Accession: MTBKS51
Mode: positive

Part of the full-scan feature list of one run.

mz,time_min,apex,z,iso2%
558.469,17.60,1.5e2,-,-
610.621,17.60,1.4e2,-,-
512.409,17.60,1.3e2,-,-
105.955,17.60,1.3e2,-,-
644.604,17.60,1.2e2,-,-
476.409,17.60,1.0e2,-,-
657.569,17.60,9.3e1,-,-
418.328,17.60,5.6e1,-,-
750.528,17.60,5.4e1,-,-
430.322,17.60,5.3e1,-,-
706.708,17.60,5.3e1,-,-
358.263,17.60,5.0e1,-,-
631.479,17.60,4.9e1,-,-
605.419,17.60,4.8e1,-,-
770.617,17.60,4.3e1,-,-
425.373,17.61,1.6e2,-,-
509.462,17.61,1.4e2,-,-
478.427,17.61,1.4e2,-,-
273.167,17.61,1.3e2,-,-
397.341,17.61,1.1e2,-,-
495.448,17.61,1.0e2,-,-
511.410,17.61,8.9e1,-,-
625.629,17.61,6.4e1,-,-
751.525,17.61,6.3e1,-,-
739.603,17.61,6.2e1,-,-
584.616,17.61,5.1e1,-,-
505.315,17.61,5.0e1,-,-
427.301,17.61,4.7e1,-,-
616.567,17.61,1.6e2,-,-
588.528,17.61,1.6e2,-,-
523.485,17.61,1.5e2,-,-
660.629,17.61,1.3e2,-,-
549.502,17.61,1.2e2,-,-
733.571,17.61,9.0e1,-,-
313.234,17.61,8.9e1,-,-
663.653,17.61,6.9e1,-,-
637.506,17.61,6.4e1,-,-
772.605,17.61,5.8e1,-,-
716.697,17.61,5.5e1,-,-
679.685,17.61,4.4e1,-,-
